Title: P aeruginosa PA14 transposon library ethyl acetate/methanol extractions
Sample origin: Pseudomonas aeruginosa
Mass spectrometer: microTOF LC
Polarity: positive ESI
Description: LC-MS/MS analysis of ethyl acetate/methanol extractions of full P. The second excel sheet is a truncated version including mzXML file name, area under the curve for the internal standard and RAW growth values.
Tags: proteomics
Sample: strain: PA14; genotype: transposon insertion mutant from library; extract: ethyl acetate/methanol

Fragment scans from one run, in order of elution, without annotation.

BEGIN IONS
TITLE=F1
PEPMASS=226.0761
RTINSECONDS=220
94.0420 28
136.0685 24
147.0553 26
152.0502 37
154.0499 39
156.0706 20
170.0594 23
179.0599 817
180.0686 999
181.0748 111
182.0721 40
185.0662 48
197.0684 21
207.0558 138
208.0641 26
212.0618 46
END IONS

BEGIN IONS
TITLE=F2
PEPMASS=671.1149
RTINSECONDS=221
190.0264 22
246.0019 207
246.9972 32
248.0000 30
269.0755 31
303.0612 34
319.1632 22
347.0487 999
348.0537 187
349.0412 62
469.2066 20
484.0401 24
633.2916 25
END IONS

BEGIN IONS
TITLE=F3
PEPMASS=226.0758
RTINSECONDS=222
152.0481 44
153.0608 34
154.0500 28
155.0449 26
171.0515 26
179.0608 604
180.0669 999
181.0721 117
184.0656 69
185.0507 20
207.0526 143
208.0655 28
212.0556 95
213.0647 23
END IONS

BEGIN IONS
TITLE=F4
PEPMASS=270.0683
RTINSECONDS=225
147.1093 92
152.0515 108
178.0526 307
179.0588 724
180.0598 229
182.0455 100
183.9984 105
184.0762 240
206.0502 652
207.0537 738
208.0608 178
210.0370 92
224.0577 999
225.0614 363
227.0994 92
235.0507 116
252.0534 105
256.0440 105
END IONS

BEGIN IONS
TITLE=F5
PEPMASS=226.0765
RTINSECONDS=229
152.0474 32
153.0542 51
154.0616 34
170.0607 24
179.0588 521
180.0672 999
181.0717 163
184.0652 40
207.0565 50
208.0641 49
212.0578 130
END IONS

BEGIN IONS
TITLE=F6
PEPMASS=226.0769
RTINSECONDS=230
152.0460 34
153.0562 46
156.0691 21
179.0600 494
180.0681 999
181.0733 181
182.0772 22
184.0610 38
197.0705 31
207.0521 27
208.0606 37
212.0584 131
213.0638 28
END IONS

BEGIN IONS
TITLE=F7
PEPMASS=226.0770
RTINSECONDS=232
179.0607 491
180.0680 999
181.0724 210
184.0653 36
208.0592 41
212.0582 118
END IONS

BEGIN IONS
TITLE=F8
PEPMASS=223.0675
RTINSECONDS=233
137.0144 25
151.0237 25
152.0455 38
153.0580 92
170.0339 58
171.0586 25
178.0580 23
179.0608 539
179.9930 30
180.0678 999
184.0676 72
191.0047 67
197.0708 27
207.0294 138
208.0629 98
209.0146 105
210.0092 25
212.0589 140
END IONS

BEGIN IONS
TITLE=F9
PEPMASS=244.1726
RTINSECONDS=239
130.0645 13
131.0687 9
146.0586 24
158.0624 13
159.0676 447
160.0702 58
168.0795 47
169.0843 13
172.0753 154
173.0819 33
175.0608 37
184.0752 329
185.0826 144
186.0839 72
198.0882 12
242.1540 249
244.1701 999
END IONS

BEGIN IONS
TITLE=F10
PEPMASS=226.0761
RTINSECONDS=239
101.1370 43
105.0457 33
143.1167 34
153.0513 43
154.0633 25
170.0587 27
173.9878 40
179.0605 530
180.0664 999
181.0761 186
184.0617 72
185.0807 29
193.0026 28
206.0286 29
207.0546 28
208.0636 69
212.0568 128
213.0639 43
END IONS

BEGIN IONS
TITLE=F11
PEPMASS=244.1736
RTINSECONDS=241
130.0663 12
158.0593 21
159.0684 426
160.0723 53
172.0760 166
173.0809 30
244.1713 999
END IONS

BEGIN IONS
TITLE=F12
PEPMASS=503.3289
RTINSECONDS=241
242.1525 21
244.1693 999
245.1716 212
246.1762 38
260.1649 250
261.1646 61
334.3477 23
END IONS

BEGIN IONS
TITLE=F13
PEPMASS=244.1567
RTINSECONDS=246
130.0789 106
144.0640 70
147.0660 170
158.0677 70
159.0683 999
161.0709 134
172.0734 90
174.0529 115
175.0601 109
176.9856 67
186.0571 644
187.0633 67
189.0825 86
200.0799 64
201.0729 96
202.0912 67
230.0388 70
242.1429 99
END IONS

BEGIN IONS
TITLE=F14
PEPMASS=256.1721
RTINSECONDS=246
130.0632 137
132.0759 86
146.0599 429
147.0667 91
159.0688 702
172.0741 419
173.0897 108
174.0567 103
175.0628 688
184.0763 465
185.0834 189
186.0570 999
188.0683 520
193.0472 98
198.0957 103
199.0711 79
203.0571 105
256.1702 584
END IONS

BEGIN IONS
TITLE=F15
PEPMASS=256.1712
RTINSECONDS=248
116.0396 60
130.0710 122
159.0676 569
160.0667 67
172.0745 145
173.0799 90
174.0590 94
175.0616 999
176.0663 101
184.0769 330
185.0801 81
186.0549 578
188.0726 188
189.0824 113
198.0816 79
200.0803 128
202.0866 223
256.1696 276
END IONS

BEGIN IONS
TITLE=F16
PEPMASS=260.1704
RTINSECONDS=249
146.0599 81
147.0675 105
175.0641 663
176.0669 69
188.0710 87
189.0761 31
260.1667 999
END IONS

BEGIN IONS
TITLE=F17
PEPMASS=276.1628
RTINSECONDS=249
133.0550 57
146.0606 107
147.0636 119
159.0688 152
162.0552 80
163.0605 47
172.0701 80
175.0621 999
176.0643 129
178.0443 51
186.0898 155
187.0977 69
188.0711 153
200.0997 80
202.0837 406
230.1159 97
274.1797 481
276.1612 392
END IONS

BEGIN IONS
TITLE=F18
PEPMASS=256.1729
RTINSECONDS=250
135.0367 58
146.0596 335
147.0660 272
159.0674 491
162.0633 55
172.0724 418
174.0598 97
175.0614 999
176.0706 167
184.0759 400
185.0810 124
186.0556 881
188.0695 403
192.0561 57
198.0877 112
200.0732 103
243.0656 113
256.1701 253
END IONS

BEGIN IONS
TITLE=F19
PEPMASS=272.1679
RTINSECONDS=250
146.0596 150
158.0593 216
159.0682 999
162.0531 298
172.0759 567
173.0863 132
175.0639 490
176.0636 121
184.0746 622
185.0771 140
186.0888 388
188.0689 190
198.0923 248
199.0978 227
202.0855 127
212.1062 169
240.1353 155
270.1868 356
END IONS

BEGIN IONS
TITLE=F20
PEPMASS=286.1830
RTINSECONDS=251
146.0595 77
147.0727 117
158.0630 115
159.0652 242
171.0657 77
172.0777 129
174.0545 242
175.0618 148
183.0693 90
184.0720 217
185.0872 83
186.0891 73
188.0666 148
200.0730 436
201.0734 77
216.1416 79
270.1849 83
286.1802 999
END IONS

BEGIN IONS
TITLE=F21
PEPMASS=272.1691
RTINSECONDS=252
147.0626 102
158.0619 167
159.0672 999
162.0545 119
172.0756 611
174.0599 91
175.0654 247
176.0741 81
183.0699 85
184.0757 302
185.0850 147
186.0890 260
188.0666 109
198.0920 204
200.0727 174
230.1505 104
270.1831 349
272.1654 573
END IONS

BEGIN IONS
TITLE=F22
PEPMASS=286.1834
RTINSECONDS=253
146.0642 125
158.0574 155
159.0697 223
160.0730 127
175.0641 257
176.0703 158
183.0669 76
184.0714 109
186.0587 97
188.0801 95
198.0910 144
200.0688 262
201.0729 93
202.0988 95
212.1092 91
226.1201 111
270.1840 141
286.1800 999
END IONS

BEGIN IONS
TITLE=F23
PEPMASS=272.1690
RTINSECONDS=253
146.0615 215
158.0565 91
159.0675 999
160.0775 167
162.0538 287
172.0750 339
175.0611 322
176.0703 129
184.0770 400
185.0839 141
186.0821 145
188.0654 183
198.0902 129
200.0981 120
202.0781 112
212.0703 86
270.1863 497
272.1687 544
END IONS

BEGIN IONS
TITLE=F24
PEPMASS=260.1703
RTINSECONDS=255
146.0595 132
147.0678 182
148.0705 21
175.0635 999
176.0668 108
186.0556 58
188.0703 163
189.0759 46
258.1753 26
END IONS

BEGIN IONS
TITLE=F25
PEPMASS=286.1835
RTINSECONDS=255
156.0833 114
158.0605 147
159.0665 252
160.0748 90
162.0545 112
172.0786 111
174.0529 89
175.0594 149
176.0724 68
183.0679 273
184.0746 223
185.0791 295
186.0542 136
188.0704 105
198.0909 450
199.0980 149
202.0857 72
286.1795 999
END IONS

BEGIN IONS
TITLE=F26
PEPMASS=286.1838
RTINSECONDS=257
146.0596 222
158.0588 480
159.0674 445
160.0725 247
162.0554 247
172.0768 562
175.0581 265
183.0682 277
184.0742 999
185.0819 404
186.0575 370
196.0789 225
198.0880 943
199.0912 270
202.0837 344
212.1057 320
226.1183 234
240.1357 382
END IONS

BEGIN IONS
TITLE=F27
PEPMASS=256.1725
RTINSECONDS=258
130.0635 63
146.0579 322
147.0641 215
159.0683 315
160.0680 73
168.0778 48
172.0758 249
174.0549 32
175.0627 992
176.0691 93
184.0754 405
185.0836 220
186.0563 999
188.0672 251
189.0712 53
200.0704 46
200.9458 34
256.1691 610
END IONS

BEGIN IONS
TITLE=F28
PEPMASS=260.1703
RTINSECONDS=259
146.0600 97
147.0678 115
148.0703 20
159.0668 21
175.0642 710
176.0664 71
186.0564 26
188.0711 90
189.0769 23
258.1808 32
260.1667 999
END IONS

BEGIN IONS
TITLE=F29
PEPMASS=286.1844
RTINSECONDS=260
146.0603 89
158.0590 103
159.0672 180
160.0721 84
162.0550 59
172.0743 75
175.0602 79
176.0654 60
183.0673 174
184.0742 376
185.0827 132
186.0605 130
198.0917 473
199.0931 82
212.1053 85
226.1234 69
240.1384 66
286.1815 999
END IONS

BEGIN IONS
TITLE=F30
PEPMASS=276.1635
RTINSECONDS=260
146.0593 99
147.0672 94
158.0565 33
159.0689 181
162.0530 41
172.0747 64
174.0598 40
175.0622 999
176.0669 103
186.0889 74
188.0712 144
189.0774 98
202.0883 146
203.0877 36
216.0983 34
258.1423 42
274.1806 549
276.1597 334
END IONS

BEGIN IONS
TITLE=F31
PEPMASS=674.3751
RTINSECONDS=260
145.9980 34
219.1777 57
258.1510 100
259.1533 55
260.1648 999
261.1676 115
286.1876 112
287.1883 51
296.1469 45
303.1199 58
329.2158 36
333.2062 46
367.1544 34
393.1494 36
439.6697 41
510.3876 34
529.0886 39
556.7253 50
END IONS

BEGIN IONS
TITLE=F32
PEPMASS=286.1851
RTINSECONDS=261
146.0582 79
156.0809 84
158.0603 182
159.0679 245
160.0730 71
162.0564 116
172.0766 165
174.0564 54
175.0620 75
183.0682 216
184.0754 680
185.0815 171
198.0918 696
199.0963 134
212.1078 109
226.1266 69
240.1387 91
286.1815 999
END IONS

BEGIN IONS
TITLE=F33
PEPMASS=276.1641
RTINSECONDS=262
146.0600 115
147.0664 85
158.0602 46
159.0683 171
160.0700 43
162.0555 70
172.0753 57
173.0781 25
175.0629 999
176.0679 147
178.0517 25
186.0910 84
188.0710 176
189.0741 71
202.0863 183
230.1207 25
242.1552 35
274.1814 762
END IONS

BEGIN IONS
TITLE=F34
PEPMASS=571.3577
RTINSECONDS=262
105.0718 39
109.1017 51
159.0626 128
160.0771 39
173.0893 49
198.0919 44
227.0703 40
244.1401 40
284.0428 42
286.1802 999
287.1798 227
288.1868 79
292.1677 56
348.1942 44
445.5029 89
480.0788 40
565.2551 45
569.4302 42
END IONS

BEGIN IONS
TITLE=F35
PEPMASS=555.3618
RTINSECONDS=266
140.0677 70
174.0436 44
198.0920 98
199.0980 66
244.1701 54
270.1829 873
270.7422 82
270.8816 50
271.1841 201
272.2004 490
273.2019 102
274.1931 44
280.0182 72
284.2009 355
285.2015 134
286.1785 999
287.1816 249
359.8390 68
END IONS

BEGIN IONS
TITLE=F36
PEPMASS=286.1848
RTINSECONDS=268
158.0601 146
159.0679 330
160.0722 82
162.0539 122
172.0748 171
174.0541 70
183.0686 167
184.0752 576
185.0833 152
186.0812 90
188.0716 50
198.0919 612
199.0945 118
212.1074 90
226.1258 45
240.1358 83
284.2003 163
286.1805 999
END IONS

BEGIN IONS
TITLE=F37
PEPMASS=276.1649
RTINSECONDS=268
146.0581 56
147.0667 67
148.0772 20
159.0684 45
160.0708 146
161.0744 38
172.0754 24
173.0849 36
174.0779 31
175.0620 381
176.0657 80
188.0691 169
189.0761 34
273.2041 439
274.1855 999
END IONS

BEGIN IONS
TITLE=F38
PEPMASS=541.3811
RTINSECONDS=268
185.0847 27
270.1848 999
271.1868 200
272.2009 854
273.2035 114
END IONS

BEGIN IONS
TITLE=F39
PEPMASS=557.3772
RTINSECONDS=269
226.1226 29
270.1848 527
271.1885 85
272.2003 558
273.2029 83
284.1995 47
285.1989 20
286.1813 999
287.1824 177
288.1952 154
289.1927 31
END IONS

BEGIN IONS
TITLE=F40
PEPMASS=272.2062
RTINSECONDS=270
158.0604 20
159.0695 534
160.0731 53
168.0812 34
172.0767 274
173.0811 72
175.0637 12
184.0772 338
185.0829 150
186.0895 71
198.0915 31
270.1869 459
272.2031 999
END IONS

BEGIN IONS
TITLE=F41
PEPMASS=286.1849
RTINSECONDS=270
158.0601 214
159.0686 995
160.0730 97
162.0554 236
172.0764 351
174.0551 63
175.0623 77
176.0692 78
183.0682 164
184.0753 495
185.0813 112
186.0882 255
198.0919 455
199.0949 92
212.1067 89
240.1384 65
284.2009 129
286.1815 999
END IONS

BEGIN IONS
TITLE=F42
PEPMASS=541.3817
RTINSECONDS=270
270.1859 999
271.1872 148
272.2009 979
273.2022 151
END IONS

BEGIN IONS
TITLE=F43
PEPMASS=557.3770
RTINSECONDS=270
159.0656 26
160.0773 40
184.0742 23
185.0840 49
270.1853 876
271.1929 251
271.9749 26
272.2000 917
273.2054 173
284.1985 81
285.2044 46
286.1802 389
287.1865 132
288.1966 999
289.1980 107
440.8204 20
END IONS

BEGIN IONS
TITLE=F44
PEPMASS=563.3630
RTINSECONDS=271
213.1430 45
242.9169 52
258.1494 54
270.1736 54
271.1910 59
272.2015 999
273.2050 559
288.1988 930
288.9704 33
289.1975 516
290.2007 204
292.1674 166
294.1824 163
340.4124 64
351.9153 83
364.0836 73
444.1187 47
561.3225 47
END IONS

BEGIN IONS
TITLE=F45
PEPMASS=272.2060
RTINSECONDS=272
130.0661 10
158.0598 13
159.0692 444
160.0728 51
168.0803 30
172.0763 247
173.0818 50
175.0632 14
184.0768 268
185.0830 140
186.0896 59
198.0910 18
270.1872 359
272.2035 999
END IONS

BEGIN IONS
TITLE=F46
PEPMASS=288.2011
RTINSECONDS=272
144.0436 13
158.0604 48
159.0687 410
160.0719 47
162.0551 100
163.0565 10
172.0763 96
173.0806 18
175.0617 26
184.0751 15
186.0910 122
187.0943 19
198.0922 9
200.1048 19
214.1231 19
270.1843 20
286.1789 24
288.1973 999
END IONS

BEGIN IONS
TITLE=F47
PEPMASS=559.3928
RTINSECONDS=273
159.0642 43
185.0808 35
270.1843 455
271.1916 213
272.2016 999
273.2044 182
286.1778 48
288.1940 964
289.1955 104
290.1974 24
END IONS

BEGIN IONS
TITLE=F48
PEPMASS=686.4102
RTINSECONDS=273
162.0511 41
192.0300 40
197.1603 26
270.1855 999
271.1865 238
272.2002 879
273.2007 184
274.1816 152
275.0278 34
275.1929 51
282.2414 24
288.1942 81
383.1667 34
405.4663 46
413.2685 26
507.4838 28
END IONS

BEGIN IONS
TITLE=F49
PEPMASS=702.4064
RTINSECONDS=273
95.0460 76
108.0856 94
135.0740 70
274.1828 57
281.1395 65
284.2152 67
286.1702 50
288.1967 999
289.2015 109
291.1936 41
333.9751 50
363.1600 52
409.1583 109
423.2013 50
437.1942 137
END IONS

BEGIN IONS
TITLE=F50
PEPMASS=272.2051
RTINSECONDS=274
158.0611 13
159.0690 386
160.0723 44
168.0808 36
172.0764 230
173.0816 47
175.0632 29
184.0770 330
185.0827 173
186.0888 60
188.0702 12
198.0920 24
270.1865 444
272.2029 999
END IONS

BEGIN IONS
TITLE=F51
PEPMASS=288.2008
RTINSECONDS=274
144.0434 13
146.0613 10
158.0605 39
159.0683 396
160.0704 49
162.0556 93
172.0762 147
173.0827 34
175.0627 41
176.0671 18
186.0902 120
187.0945 25
188.0706 11
214.1216 11
270.1855 32
271.1875 11
286.1802 44
288.1976 999
END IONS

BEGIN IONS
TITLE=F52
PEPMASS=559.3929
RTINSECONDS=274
116.0533 27
159.0628 51
160.0692 24
263.1344 26
270.1873 780
271.1840 171
272.2026 713
273.2076 155
284.2014 56
285.2010 35
286.1833 35
288.1935 999
289.1970 172
290.2033 44
292.1606 54
300.1958 41
335.2458 28
337.8652 25
END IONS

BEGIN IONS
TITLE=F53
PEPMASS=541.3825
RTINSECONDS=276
270.1856 488
271.1879 65
272.2016 999
273.2036 130
END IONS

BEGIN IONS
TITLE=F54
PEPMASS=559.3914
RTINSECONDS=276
270.1845 298
271.1903 47
272.2017 999
273.2054 153
285.2025 22
288.1952 822
289.2015 109
290.1981 20
END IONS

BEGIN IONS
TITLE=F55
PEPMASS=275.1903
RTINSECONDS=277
159.0681 284
160.0714 168
161.0740 21
172.0753 147
173.0795 109
175.0628 60
272.2023 472
273.2053 999
275.1869 33
END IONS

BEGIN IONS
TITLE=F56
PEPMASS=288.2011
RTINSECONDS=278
144.0454 19
158.0605 70
159.0691 665
160.0715 69
162.0555 112
163.0584 20
172.0764 175
173.0824 34
175.0632 52
176.0678 20
186.0920 156
187.0940 26
200.1063 26
214.1212 23
270.1855 33
286.1813 34
288.1989 999
END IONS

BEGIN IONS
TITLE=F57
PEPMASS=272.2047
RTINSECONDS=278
145.0533 7
146.0598 5
147.0692 7
158.0619 7
159.0679 210
160.0715 34
168.0815 11
172.0762 142
173.0797 39
175.0622 34
184.0759 102
185.0836 58
186.0854 42
187.0923 6
188.0749 13
198.0940 11
270.1865 187
272.2018 999
END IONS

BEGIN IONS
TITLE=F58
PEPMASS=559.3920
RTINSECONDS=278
85.0635 23
162.0526 24
167.9955 27
186.1316 28
189.0913 22
238.0737 27
270.1839 428
271.1914 63
272.2001 999
273.2058 150
274.2017 23
286.1737 98
287.1851 22
288.1969 894
289.1998 200
316.1931 22
501.7567 25
END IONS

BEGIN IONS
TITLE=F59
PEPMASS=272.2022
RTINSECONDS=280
131.0723 10
146.0564 21
159.0678 299
160.0735 60
168.0820 28
170.0584 10
172.0755 184
173.0805 39
175.0631 125
176.0637 21
184.0766 295
185.0828 154
186.0638 47
187.0943 14
188.0695 32
198.0926 16
270.1863 194
272.2014 999
END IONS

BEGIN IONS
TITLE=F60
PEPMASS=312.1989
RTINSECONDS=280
155.0691 88
159.0679 387
160.0757 107
162.0547 124
167.0717 113
172.0712 134
184.0743 999
185.0828 312
186.0886 96
188.0693 151
196.0722 121
198.0910 98
200.0698 94
202.0856 126
210.0952 174
224.1081 270
238.1202 153
312.1959 256
END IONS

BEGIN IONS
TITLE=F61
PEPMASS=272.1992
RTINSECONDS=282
146.0600 18
147.0649 52
159.0675 255
160.0724 38
162.0511 20
168.0798 27
172.0755 151
173.0777 32
175.0620 165
183.0659 17
184.0765 210
185.0822 210
186.0600 168
187.0595 18
188.0691 66
198.0861 29
270.1847 341
272.1983 999
END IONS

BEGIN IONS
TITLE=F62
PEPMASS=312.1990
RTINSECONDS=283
159.0657 600
162.0570 175
172.0754 399
173.0826 101
174.0561 95
175.0600 170
183.0665 130
184.0755 999
185.0816 220
186.0824 134
188.0726 129
196.0756 166
198.0867 100
199.1000 95
202.0836 102
216.1004 115
224.1101 117
296.1988 186
END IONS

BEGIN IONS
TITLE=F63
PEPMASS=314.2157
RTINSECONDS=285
158.0598 125
159.0677 524
160.0742 106
162.0558 97
172.0754 518
173.0800 78
174.0558 99
175.0616 100
176.0673 63
183.0695 71
184.0764 207
186.0881 111
188.0692 104
198.0902 105
212.1057 91
216.1023 123
296.2010 135
314.2114 999
END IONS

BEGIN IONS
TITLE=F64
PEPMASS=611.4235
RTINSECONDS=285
175.0657 59
260.1581 58
288.1952 89
296.2023 109
297.1978 55
298.2155 999
299.2226 315
314.2111 467
315.2137 240
331.1967 56
349.0212 108
350.0262 66
367.0399 173
369.0365 95
437.0678 67
503.1741 64
518.6581 62
608.1751 55
END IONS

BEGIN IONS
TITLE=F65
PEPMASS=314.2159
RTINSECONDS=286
158.0598 144
159.0676 552
160.0727 130
162.0555 105
172.0749 394
173.0777 68
174.0581 66
175.0623 156
176.0696 107
183.0687 65
184.0754 353
185.0804 105
186.0920 64
188.0695 82
198.0910 151
212.1052 85
296.2008 123
314.2115 999
END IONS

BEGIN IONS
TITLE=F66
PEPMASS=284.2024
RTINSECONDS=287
146.0589 149
147.0661 93
159.0668 262
160.0715 82
168.0810 60
172.0742 141
174.0579 147
175.0622 616
176.0669 62
183.0670 55
184.0761 630
185.0812 256
186.0571 200
188.0708 135
198.0907 156
199.0913 44
200.0715 57
284.1997 999
END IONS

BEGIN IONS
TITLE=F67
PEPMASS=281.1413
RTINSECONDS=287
105.0326 271
146.0596 186
146.9005 212
160.0691 296
168.0847 830
172.0761 390
173.0725 169
184.0752 999
185.0785 381
198.0875 220
210.0922 178
212.0647 195
217.0784 161
265.9391 339
END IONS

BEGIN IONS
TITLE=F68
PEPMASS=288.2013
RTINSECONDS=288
146.0590 38
147.0673 53
159.0677 16
175.0636 458
176.0668 36
188.0703 94
189.0771 26
202.0862 13
286.2101 38
288.1981 999
END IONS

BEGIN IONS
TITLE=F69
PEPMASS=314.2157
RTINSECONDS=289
158.0612 375
159.0672 999
160.0725 303
162.0544 245
172.0741 790
173.0793 166
175.0614 238
176.0720 187
183.0674 162
184.0741 604
185.0796 202
186.0895 253
188.0698 199
196.0745 159
198.0913 190
202.0838 205
210.0912 155
216.1016 247
END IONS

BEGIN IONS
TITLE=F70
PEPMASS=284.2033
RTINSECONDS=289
145.0495 25
146.0599 62
147.0699 65
159.0672 246
160.0735 30
168.0817 52
172.0770 172
174.0550 26
175.0614 243
176.0708 45
184.0756 519
185.0833 253
186.0825 180
188.0659 83
189.0821 27
198.0906 131
202.0845 43
284.1997 999
END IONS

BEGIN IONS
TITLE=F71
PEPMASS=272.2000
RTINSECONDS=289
140.8230 22
159.0690 369
160.0730 62
169.0875 26
172.0760 144
173.0779 42
175.0598 131
176.0654 32
177.0445 20
183.0656 22
184.0742 272
185.0817 98
186.0566 110
187.0764 41
188.0669 54
200.0614 22
270.1824 235
272.1992 999
END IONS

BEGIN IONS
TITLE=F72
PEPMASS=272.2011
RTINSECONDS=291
130.0689 71
132.0421 48
146.0562 103
147.0654 70
159.0694 347
160.0724 61
168.0794 111
172.0805 137
173.0804 68
175.0624 239
176.0672 91
184.0741 233
185.0799 384
186.0804 165
188.0708 85
198.1009 66
270.1852 523
272.1992 999
END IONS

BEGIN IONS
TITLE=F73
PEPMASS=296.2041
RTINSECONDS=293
145.0523 45
158.0590 40
159.0677 407
160.0734 58
172.0760 555
173.0827 74
183.0679 156
184.0736 173
196.0777 208
197.0850 55
198.0902 103
210.0925 372
211.0971 66
212.1040 73
224.1083 75
225.1104 47
226.1223 32
296.1998 999
END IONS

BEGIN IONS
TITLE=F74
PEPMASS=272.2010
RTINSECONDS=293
120.0491 32
159.0688 320
160.0713 81
168.0780 53
170.0588 38
172.0744 298
175.0633 155
176.0793 36
184.0703 142
185.0828 95
186.0802 79
187.0980 32
188.0758 70
198.1101 37
209.1143 33
226.1207 39
270.1877 393
272.2013 999
END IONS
